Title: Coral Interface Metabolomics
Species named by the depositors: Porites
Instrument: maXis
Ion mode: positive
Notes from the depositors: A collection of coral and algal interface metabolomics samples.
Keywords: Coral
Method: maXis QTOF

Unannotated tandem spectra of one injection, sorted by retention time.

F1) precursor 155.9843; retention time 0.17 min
80.0060  46, 84.0690  51, 95.0421  426, 96.0464  45, 107.0524  42, 109.0562  1000, 110.0617  122, 111.0692  90, 137.0426  66

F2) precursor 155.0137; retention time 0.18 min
52.9768  69, 94.0114  61, 95.0184  341, 109.0276  1000, 110.0343  226, 111.0467  113

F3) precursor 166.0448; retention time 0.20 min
77.0186  115, 79.0342  116, 80.0299  106, 94.0386  50, 104.0239  100, 105.0335  81, 106.0393  842, 106.0739  65, 107.0439  159, 120.0505  709, 121.0590  1000, 122.0628  62, 124.0466  58, 166.0468  42

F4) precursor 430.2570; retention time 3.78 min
95.0890  120, 105.0669  124, 112.0879  118, 119.0474  138, 133.0212  118, 134.0987  118, 148.1137  146, 153.0901  114, 159.0926  118, 201.1183  129, 209.1209  131, 222.0376  133, 223.1142  153, 226.0455  120, 234.0593  124, 244.1284  131, 244.1625  129, 246.2200  140, 279.1582  162, 284.8822  124, 296.1098  118, 312.2015  116, 317.7191  144, 325.0602  133, 326.0789  240, 341.2524  159, 346.1169  118, 366.0408  159, 378.7996  162, 384.9060  148, 392.8203  138, 395.2043  116, 400.1429  127, 402.1695  129, 416.2189  116, 430.2586  1000

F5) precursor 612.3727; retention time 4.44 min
86.0950  126, 95.0869  116, 104.1089  505, 109.1047  187, 111.0945  130, 122.1602  152, 132.1008  304, 137.0822  130, 179.1016  146, 184.0705  118, 205.0955  103, 211.1377  99, 231.1032  101, 239.0854  120, 245.0763  154, 281.1830  118, 328.9637  110, 329.1476  114, 334.0052  116, 335.1797  138, 337.1004  172, 338.9753  103, 344.1849  101, 353.2236  128, 369.0701  126, 369.1198  107, 384.9796  105, 387.9731  101, 400.0788  105, 408.9344  118, 415.2213  110, 428.9678  118, 433.2107  110, 527.1575  105, 594.3496  162, 612.3749  1000

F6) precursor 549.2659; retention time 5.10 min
61.0489  315, 95.0851  625, 128.0745  332, 131.0862  326, 133.1060  437, 139.0349  508, 143.0862  282, 145.1038  625, 147.1137  326, 166.0240  376, 174.1011  282, 174.1362  414, 177.1332  293, 178.0206  309, 183.1225  453, 188.1275  298, 197.1305  398, 216.1908  381, 221.1290  392, 258.1933  403, 259.1953  354, 311.0938  309, 333.2248  387, 337.0860  354, 347.8904  321, 359.1372  321, 362.9438  293, 369.1888  337, 387.2258  337, 390.1063  315, 401.2131  287, 408.0588  326, 415.2338  293, 503.0760  326, 516.2970  332, 549.2635  1000

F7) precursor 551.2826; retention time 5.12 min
96.0295  132, 97.0667  132, 131.1001  120, 140.9094  99, 143.0816  103, 155.0839  101, 173.0877  116, 196.1455  116, 198.0656  136, 208.1504  118, 208.8565  110, 248.0639  148, 257.1213  97, 262.2177  132, 267.1204  154, 275.0736  128, 279.2102  120, 287.0201  116, 294.0372  107, 307.2757  103, 322.0567  132, 325.1785  103, 325.8672  105, 337.1045  110, 337.1337  105, 379.2486  122, 393.2776  132, 395.2255  107, 403.2466  114, 416.1825  146, 443.1772  103, 484.1481  101, 501.0365  120, 542.8878  101, 549.2705  185, 551.2817  1000

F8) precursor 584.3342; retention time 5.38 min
98.9856  41, 104.1060  84, 125.0015  142, 157.0481  41, 184.0736  1000, 185.0759  123, 276.1657  40, 280.1608  43, 320.9977  42, 523.2598  52, 566.3171  58, 581.3638  66, 582.3110  40

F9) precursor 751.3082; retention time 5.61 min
45.9843  107, 156.9063  83, 186.1343  101, 199.0179  87, 254.7933  76, 261.0280  68, 266.9969  67, 302.1401  95, 319.9873  74, 339.1624  70, 341.1789  96, 349.2007  70, 369.9609  76, 375.2139  77, 383.1841  71, 388.2046  89, 397.1939  95, 411.2294  68, 413.9388  68, 420.1743  73, 432.6841  67, 437.1953  1000, 437.3170  83, 438.2008  93, 439.1964  154, 440.1234  73, 453.1549  73, 472.1986  83, 494.2251  67, 494.8970  93, 501.7263  98, 524.8785  80, 535.7736  81, 579.3242  71, 616.1296  77, 625.2918  86

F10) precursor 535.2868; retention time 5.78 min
77.0410  88, 104.1074  97, 108.0856  73, 126.1003  80, 142.9484  83, 152.0098  91, 158.9949  76, 159.1202  83, 161.1376  89, 164.1112  89, 184.0708  83, 185.0376  95, 187.1174  85, 203.0495  83, 207.0849  85, 209.0806  68, 213.0922  77, 214.0771  73, 228.1454  88, 230.0681  99, 236.0403  74, 239.0428  73, 281.1601  118, 293.7986  70, 306.1164  68, 317.9282  77, 319.1984  80, 356.7935  85, 373.2373  76, 389.1178  77, 433.1327  68, 437.3420  89, 463.3079  68, 485.8467  76, 533.2722  283, 535.2855  1000

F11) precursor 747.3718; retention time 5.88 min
81.0669  292, 91.0542  454, 97.1019  319, 104.1053  259, 109.0694  319, 119.1037  255, 145.9539  292, 146.0571  394, 147.0896  324, 147.1185  435, 163.0647  356, 175.1477  278, 201.1611  278, 259.9691  315, 292.9642  347, 318.1265  278, 331.1633  356, 337.1664  273, 350.2004  264, 383.2270  264, 403.2490  259, 407.2561  324, 413.2271  319, 417.2188  324, 419.2750  519, 420.2767  273, 421.2755  278, 427.2817  292, 430.2907  273, 433.2565  426, 522.4128  273, 565.1392  255, 666.3623  504, 687.3455  269, 688.3271  296, 747.3721  1000

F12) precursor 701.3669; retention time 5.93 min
104.1073  54, 107.0875  62, 198.2025  61, 206.0903  54, 210.0992  60, 241.1185  61, 241.1580  51, 249.1387  56, 264.2385  54, 277.1576  60, 290.1449  79, 307.1971  51, 337.0998  89, 342.0089  49, 343.1902  140, 345.2018  127, 356.2114  61, 361.2414  82, 364.8700  49, 365.1785  48, 383.2154  113, 383.3044  49, 384.1845  63, 401.1990  95, 445.1961  54, 465.8311  54, 524.1360  51, 536.3024  54, 539.3157  67, 602.1905  53, 641.3555  75, 642.3637  61, 667.1372  48, 673.3643  60, 676.5353  55, 701.3668  1000

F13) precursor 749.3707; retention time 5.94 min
104.1175  47, 131.0863  49, 143.0244  39, 149.1387  41, 195.1777  44, 199.1469  42, 200.1496  43, 217.1272  39, 223.0933  51, 227.1735  41, 232.1714  41, 238.1644  39, 266.1984  49, 279.1702  46, 312.2488  61, 369.1621  45, 381.1967  43, 383.2187  49, 384.2314  71, 387.2117  71, 389.2288  44, 390.2341  39, 390.2651  49, 391.2505  141, 394.1096  39, 404.3143  46, 411.2281  41, 413.2325  85, 417.2698  57, 419.2771  55, 423.1949  41, 476.3067  39, 582.1263  45, 587.3196  112, 747.3750  55, 749.3714  1000

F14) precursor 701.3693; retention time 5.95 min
117.0646  56, 123.0758  55, 166.0573  59, 178.1321  56, 185.1375  57, 251.1352  59, 263.2441  63, 279.1337  60, 308.1508  65, 332.1698  55, 333.1995  56, 337.1062  96, 337.1712  58, 338.1490  62, 340.1706  56, 343.1809  182, 361.2309  116, 361.2794  68, 363.2194  69, 366.1738  58, 367.3083  78, 375.1812  82, 379.3065  62, 381.1925  73, 382.1729  58, 383.2251  101, 384.2213  59, 387.2220  63, 442.2945  65, 486.1444  55, 486.2672  56, 539.3270  64, 553.3120  57, 641.3289  91, 642.3318  59, 701.3681  1000

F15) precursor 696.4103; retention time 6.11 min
69.0966  153, 77.0410  136, 98.0621  128, 121.1000  260, 147.0799  132, 179.0724  130, 231.1405  211, 255.1042  138, 274.1378  130, 283.1667  145, 303.1664  128, 325.1800  130, 337.1039  213, 343.1938  192, 344.2036  128, 345.1874  188, 353.1977  128, 357.1414  128, 359.1778  217, 359.2184  1000, 360.2215  248, 361.2386  157, 362.2303  213, 363.2354  138, 373.2101  134, 383.2194  395, 403.2463  134, 405.2006  145, 407.2512  138, 419.2908  143, 420.1699  159, 427.1953  128, 509.0548  136, 569.3229  147, 630.3519  130, 678.3722  143

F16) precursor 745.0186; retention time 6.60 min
104.1083  266, 105.1096  102, 199.1748  147, 257.1944  96, 278.1845  117, 324.1466  100, 335.2599  157, 342.7851  136, 349.2412  134, 359.1890  96, 367.2433  125, 374.3592  151, 381.1532  104, 409.2883  96, 418.3097  149, 421.2299  121, 421.2748  98, 423.2478  96, 428.4781  100, 438.3190  100, 445.2500  111, 445.5023  130, 446.3452  115, 465.3440  96, 471.1966  117, 471.2958  109, 472.3018  115, 501.8640  96, 504.3446  1000, 505.3479  641, 515.3351  136, 549.2791  102, 590.7717  132, 682.2503  104, 729.5126  117, 743.0243  138

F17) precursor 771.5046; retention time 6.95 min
150.1040  54, 207.1877  51, 269.1905  45, 299.2340  40, 306.1787  49, 342.6637  47, 371.2549  95, 385.9087  58, 387.2180  110, 388.2356  57, 389.2155  42, 389.2655  277, 390.2751  69, 395.2250  46, 399.2525  46, 401.2617  44, 401.3205  52, 402.2776  53, 403.1917  78, 403.2800  1000, 403.3951  51, 404.2856  222, 405.2331  475, 405.2942  82, 406.2352  121, 407.2232  58, 407.2715  129, 411.2543  44, 417.0098  41, 422.2155  45, 423.2424  82, 441.0869  47, 444.2446  44

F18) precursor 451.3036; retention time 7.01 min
105.0731  101, 111.0780  101, 147.0434  578, 162.0652  118, 187.1448  102, 190.1152  83, 203.1109  129, 204.1150  131, 205.1165  84, 209.1412  127, 213.1301  92, 215.0615  86, 237.1464  232, 251.1606  108, 252.1573  126, 317.1988  109, 331.2000  86, 332.1932  544, 333.2046  381, 353.2797  86, 373.2070  97, 384.1969  97, 388.2168  93, 393.2476  185, 394.3036  118, 400.2576  214, 401.2536  86, 402.2715  176, 405.2854  90, 412.7995  108, 415.2802  248, 416.2829  163, 433.2899  1000, 434.3009  104, 435.2902  84, 451.3012  230

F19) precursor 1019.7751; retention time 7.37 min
86.0950  102, 104.1063  297, 134.0871  89, 156.0409  69, 271.1183  65, 368.6543  65, 415.2257  76, 449.3163  76, 455.2205  68, 473.2952  119, 474.3045  103, 479.0830  75, 497.1459  64, 510.3905  1000, 510.4760  82, 511.3940  408, 512.3972  79, 526.3139  75, 532.3729  840, 532.4589  101, 533.3805  153, 533.4211  79, 534.3728  116, 563.1940  67, 611.1214  62, 613.4747  68, 622.4118  62, 650.3470  67, 686.2806  68, 714.3657  64, 724.4106  62, 799.2775  62, 860.0936  64, 901.5718  71, 986.4845  69, 1019.7768  211

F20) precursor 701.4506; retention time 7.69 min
106.0125  43, 140.0683  45, 147.0799  46, 159.1203  67, 182.8270  57, 182.9909  64, 193.0896  43, 248.1360  49, 255.0632  48, 269.1386  54, 297.1953  76, 311.1313  63, 313.0768  55, 326.1185  71, 337.0995  159, 353.2708  48, 354.2213  47, 366.1094  56, 371.1699  66, 371.7259  62, 373.1085  48, 373.2122  1000, 373.7292  63, 374.2142  502, 374.6713  45, 375.2218  102, 380.2249  53, 382.1111  43, 385.2286  66, 386.2763  62, 444.2200  47, 447.2796  45, 471.1886  47, 475.2188  47, 529.3331  54, 699.2569  47

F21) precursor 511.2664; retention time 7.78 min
86.0951  63, 98.9797  75, 101.0572  66, 104.1087  178, 105.1117  77, 121.0708  63, 125.0022  87, 137.0195  73, 146.1389  90, 152.1152  74, 156.1378  73, 157.0881  66, 165.1288  56, 184.0742  73, 205.0446  73, 205.0872  56, 208.1188  62, 214.0596  64, 222.0998  63, 223.1142  68, 285.2514  61, 297.1541  73, 316.1620  68, 325.2538  57, 345.3370  90, 398.2416  60, 427.2738  59, 441.5007  70, 449.2870  70, 452.2582  60, 468.2846  60, 475.2880  81, 493.2744  69, 494.2560  88, 495.2656  57, 511.2659  1000

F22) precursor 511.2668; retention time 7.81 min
80.9544  81, 86.1007  80, 104.1094  96, 107.9680  90, 114.0900  68, 123.0785  74, 164.9528  77, 181.1190  86, 184.0741  144, 194.1436  77, 197.0739  84, 198.1498  65, 199.1416  67, 241.9068  84, 243.9517  86, 267.2637  80, 297.1442  83, 326.0721  87, 327.2218  100, 351.3106  94, 353.8188  70, 354.3500  70, 361.3292  113, 365.1177  70, 367.2518  84, 385.2699  91, 407.2810  67, 409.2349  122, 427.2741  76, 443.1402  73, 464.2418  97, 491.3090  81, 493.2586  89, 494.2656  67, 509.2965  115, 511.2674  1000

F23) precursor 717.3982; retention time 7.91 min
123.0804  89, 136.0439  78, 140.9046  61, 168.0356  68, 177.0645  71, 179.1098  75, 196.8615  61, 199.1581  72, 211.0714  67, 211.1696  75, 221.1350  68, 250.0370  74, 252.0969  66, 274.2597  64, 278.0520  68, 292.9608  80, 307.7880  72, 326.2079  59, 336.2144  71, 337.1046  1000, 337.1576  75, 337.1956  67, 338.1088  177, 339.1663  78, 358.1201  56, 385.2335  84, 385.2746  131, 403.2821  738, 404.2796  155, 404.3535  59, 413.2110  65, 420.2719  60, 477.2269  64, 519.3414  74, 584.4211  69, 715.2585  64

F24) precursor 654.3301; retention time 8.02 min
82.9426  90, 167.0423  107, 178.1187  99, 179.1602  122, 191.0735  89, 232.0682  92, 239.0517  130, 241.1215  85, 243.2251  95, 283.0161  182, 284.2715  92, 294.1834  120, 315.9142  87, 320.1147  92, 337.1035  189, 338.1035  134, 339.2463  87, 339.2930  165, 379.1591  95, 379.2365  105, 381.3337  97, 393.0862  147, 395.0904  114, 404.2887  99, 481.2781  90, 508.3284  85, 525.1781  342, 526.1853  149, 535.2349  87, 581.2427  1000, 582.2462  289, 583.2504  107, 586.5082  94, 637.2997  623, 638.3130  144, 638.3679  104

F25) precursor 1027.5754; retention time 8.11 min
164.9116  115, 223.1051  130, 262.9745  100, 264.0975  120, 291.1602  85, 292.3282  93, 300.8110  93, 330.1511  111, 337.2675  93, 338.3500  81, 344.1630  81, 347.3826  89, 379.0315  93, 400.2739  96, 402.2330  91, 443.2355  126, 458.1830  102, 478.1218  81, 491.6913  80, 520.3157  85, 521.1730  83, 525.2814  1000, 525.3472  104, 526.2849  559, 527.2832  96, 528.2741  91, 556.2991  85, 577.2587  87, 593.2629  85, 605.2042  96, 634.2759  106, 673.2098  80, 674.2778  87, 821.4709  83, 822.0920  131, 954.9421  102

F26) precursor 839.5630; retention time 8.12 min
184.0787  62, 190.0217  67, 209.0747  60, 211.1956  62, 231.1668  75, 264.8637  62, 310.2795  66, 322.8524  65, 335.1617  58, 337.1043  223, 337.2778  63, 338.2037  69, 339.1768  60, 340.9217  73, 341.1567  74, 351.2279  58, 360.9431  63, 361.7631  59, 372.7380  61, 397.1738  66, 397.3046  58, 404.9286  68, 415.3188  56, 451.2861  69, 477.1139  59, 479.1568  58, 525.2836  1000, 526.2858  730, 527.2924  160, 528.3023  58, 566.1320  60, 597.0892  62, 616.2871  62, 651.2800  67, 653.4225  59, 806.4250  65

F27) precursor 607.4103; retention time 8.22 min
81.0688  37, 124.1192  41, 153.0877  39, 157.1529  41, 167.0400  41, 197.0849  71, 207.1650  52, 230.1345  37, 241.0323  40, 245.1514  37, 251.1448  37, 265.1261  37, 274.1348  43, 290.2454  41, 295.1644  44, 296.1304  49, 310.1782  41, 364.1342  39, 377.2429  37, 397.2019  39, 418.2533  38, 419.2459  46, 445.3812  40, 449.3082  39, 463.2053  43, 467.2912  58, 501.3302  53, 513.2528  43, 515.3430  89, 547.3619  41, 561.2665  37, 564.9128  37, 582.9759  46, 589.4057  46, 591.2509  37, 607.4119  1000

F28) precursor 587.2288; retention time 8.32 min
97.1059  63, 139.1054  49, 235.0885  57, 240.0829  60, 240.1136  55, 256.8188  48, 271.1251  54, 282.0009  53, 282.2980  49, 288.1833  48, 327.2324  59, 393.2361  97, 455.2241  64, 457.2310  54, 463.3167  50, 482.1981  57, 482.5663  51, 483.2147  211, 484.2242  146, 484.3059  62, 487.2326  49, 488.2103  49, 496.1885  62, 499.1119  77, 499.2190  66, 511.2141  88, 512.2025  81, 512.3222  66, 513.2139  61, 523.4044  68, 527.2191  91, 528.2074  93, 543.2376  210, 544.2531  168, 545.2551  55, 587.2291  1000

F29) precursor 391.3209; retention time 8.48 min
95.0852  115, 97.0628  76, 105.0710  87, 109.0638  106, 109.1034  167, 120.0842  70, 123.0793  225, 124.0860  80, 133.1038  76, 137.0987  67, 140.9820  73, 141.1337  84, 149.0976  92, 156.0979  80, 167.1350  67, 175.1494  83, 179.1442  1000, 180.1469  210, 193.1641  73, 194.1683  98, 195.1223  74, 199.0264  83, 204.0865  75, 205.0987  91, 213.1619  84, 224.0178  92, 273.2732  74, 303.2469  88, 307.1712  75, 335.2588  70, 336.2712  75, 341.2745  75, 345.2484  67, 373.3181  70, 389.2486  74, 391.3200  205

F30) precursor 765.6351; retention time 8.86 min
96.9238  85, 107.9658  72, 124.9444  70, 156.1353  83, 173.1347  94, 196.8588  72, 231.1035  64, 244.8464  81, 250.9558  59, 256.8177  73, 260.8482  73, 267.0521  65, 279.1072  69, 295.1460  68, 313.0275  59, 321.3364  60, 337.1039  91, 340.7788  83, 365.3016  447, 366.3026  74, 367.2809  66, 367.3170  1000, 368.3229  260, 394.7177  63, 411.2174  94, 415.2705  61, 417.2375  69, 421.3002  77, 426.2926  70, 467.2227  63, 491.2069  64, 504.3390  63, 511.2823  77, 538.6440  65, 565.7209  72, 649.3794  78

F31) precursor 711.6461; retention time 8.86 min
80.9543  120, 123.1268  97, 124.1413  112, 131.0841  116, 133.9859  122, 195.0612  110, 235.0944  101, 235.2042  99, 242.8225  99, 252.2345  203, 253.2314  101, 258.0625  126, 260.2378  226, 288.1629  122, 289.0578  120, 293.1345  126, 311.1873  101, 343.2162  95, 348.3171  97, 350.9115  106, 354.0203  95, 365.0944  101, 365.2046  108, 365.2502  97, 365.3029  203, 366.3075  176, 367.1827  95, 367.2815  116, 367.3184  1000, 368.3204  304, 371.0783  110, 494.5345  106, 512.4445  114, 530.4395  99, 708.3907  124, 708.4912  122

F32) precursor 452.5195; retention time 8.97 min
83.0840  112, 97.0980  69, 134.0918  76, 142.9460  66, 161.1351  74, 162.0524  100, 167.0656  130, 170.0957  98, 172.0353  88, 175.1125  96, 184.8835  173, 184.9808  68, 192.0330  42, 195.1195  78, 197.9453  90, 222.0554  90, 232.1351  86, 242.2869  90, 271.2101  71, 295.1426  100, 302.2576  61, 307.1572  59, 313.0697  90, 319.1806  52, 337.1082  68, 394.1492  69, 397.3524  58, 421.2344  54, 435.3281  39, 452.5178  1000

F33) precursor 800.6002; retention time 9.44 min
104.1077  248, 132.1007  133, 190.0219  167, 190.2356  153, 192.1818  119, 223.8809  128, 226.9610  158, 231.1670  119, 253.1397  144, 258.0562  135, 274.9747  117, 303.8044  108, 312.8622  115, 314.7780  108, 325.1606  128, 326.1256  124, 330.9646  110, 335.8830  110, 342.7772  155, 354.3084  122, 362.1757  122, 373.2182  135, 393.2894  106, 448.7100  133, 495.2997  117, 517.1605  113, 563.0009  187, 565.1774  223, 569.3960  153, 607.1870  108, 632.3204  135, 633.0804  137, 643.4410  122, 706.6459  119, 718.5590  142, 800.5983  1000

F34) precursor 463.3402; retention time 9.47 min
74.8977  733, 80.9487  507, 104.0098  479, 107.0854  761, 110.1098  845, 119.0840  521, 123.0626  902, 123.0824  648, 133.0829  578, 139.1097  845, 144.1819  465, 149.0220  705, 149.1288  831, 151.0136  465, 158.9920  634, 163.0024  479, 164.9293  606, 191.0037  535, 196.0616  860, 196.8612  860, 197.0900  1000, 198.8605  592, 200.9544  451, 203.9696  620, 214.2512  676, 230.1430  592, 231.1393  718, 232.1195  718, 242.2896  521, 244.9081  592, 293.2063  817, 319.2687  451, 337.1147  803, 360.7463  493, 406.2532  493, 421.3356  705

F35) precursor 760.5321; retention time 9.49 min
80.9480  78, 110.1035  69, 123.1132  63, 127.1491  60, 140.0679  55, 151.0380  54, 227.8717  56, 254.8261  76, 256.8307  63, 258.8160  55, 270.0386  57, 275.1157  68, 292.0015  54, 337.1040  87, 339.2458  76, 341.0569  62, 345.1477  60, 346.2656  62, 362.8294  63, 393.2371  64, 406.2289  59, 424.3192  53, 429.0851  68, 478.6856  56, 480.2836  55, 548.6075  94, 557.0673  63, 581.5352  57, 593.0390  54, 703.0236  57, 728.9478  68, 745.9683  61, 748.0873  59, 750.2201  54, 758.6066  55, 760.5290  1000

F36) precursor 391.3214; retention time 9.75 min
95.0833  626, 107.0857  528, 108.0278  577, 109.1132  593, 119.0822  918, 123.0850  463, 134.0981  1000, 135.0835  593, 137.0964  463, 149.0299  528, 159.0802  431, 165.0880  618, 172.0562  569, 173.0982  366, 177.1281  423, 179.0913  439, 179.1387  382, 181.1001  488, 184.8944  374, 184.9214  390, 206.1563  463, 215.0701  618, 215.1372  406, 221.1293  415, 224.1220  358, 274.0823  398, 306.1270  415, 313.2071  423, 318.9074  406, 322.2478  504, 323.2530  439, 335.2677  374, 336.2767  415, 349.2678  521, 353.1234  423, 391.3220  455

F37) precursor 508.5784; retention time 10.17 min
80.9463  78, 97.0998  64, 100.1160  55, 101.0570  83, 123.0383  63, 133.0876  61, 138.0286  59, 167.0653  53, 168.0379  68, 169.0366  49, 181.0595  53, 182.0988  50, 182.9044  52, 183.0039  63, 184.8993  60, 241.0380  53, 256.3022  60, 258.8193  98, 265.1060  61, 267.0581  68, 270.3163  51, 288.2737  63, 308.1154  66, 312.1622  73, 326.7929  52, 344.1035  51, 348.1829  60, 363.1667  64, 370.1399  54, 371.1750  49, 447.2196  50, 457.3530  79, 467.8492  54, 481.2776  62, 506.3305  58, 508.5818  1000

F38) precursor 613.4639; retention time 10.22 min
87.9758  150, 99.1126  126, 151.1415  128, 155.1809  124, 165.0936  128, 166.1271  165, 177.1127  111, 192.1134  115, 196.8678  108, 216.9253  119, 217.1191  156, 223.1505  117, 226.0297  117, 233.8776  111, 242.8542  152, 243.2354  113, 256.8162  121, 263.1496  132, 272.1808  132, 283.2614  113, 311.8900  115, 322.9965  115, 326.7982  111, 365.1335  113, 377.1544  130, 387.1217  137, 424.2152  117, 430.6594  141, 449.1915  113, 462.3556  128, 539.1302  115, 555.4529  124, 556.4628  154, 608.4581  108, 611.4452  341, 613.4599  1000

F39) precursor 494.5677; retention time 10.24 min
80.9456  54, 127.1094  35, 161.0725  35, 166.0246  38, 176.0666  38, 189.1055  38, 196.9878  58, 204.9712  40, 231.0739  45, 235.1317  35, 238.1591  66, 240.2682  43, 242.2859  80, 243.2881  49, 249.1115  36, 255.1115  36, 263.1077  47, 265.2757  35, 270.3213  131, 293.0095  39, 307.1093  41, 309.1017  36, 312.3324  37, 317.6598  39, 336.2228  47, 356.1453  43, 363.2064  42, 365.1943  38, 371.1675  36, 376.2631  39, 419.2308  44, 421.2602  49, 433.1960  48, 459.2363  34, 492.3017  43, 494.5660  1000

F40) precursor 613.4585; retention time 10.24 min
109.0989  162, 151.0119  138, 162.9981  95, 184.0201  97, 193.1039  101, 195.0146  155, 221.1091  116, 227.0844  97, 231.1404  136, 233.0757  162, 272.1840  101, 281.1976  97, 301.1295  108, 305.0123  108, 307.0606  106, 325.1329  103, 329.1482  127, 331.1428  112, 342.7791  119, 351.1994  97, 361.2542  97, 377.1588  138, 391.9670  136, 407.1974  99, 413.2770  99, 421.2969  97, 439.4535  116, 445.2860  97, 466.2020  99, 481.3717  123, 488.9377  110, 543.2552  106, 570.3799  112, 580.2066  112, 611.4415  800, 613.4648  1000
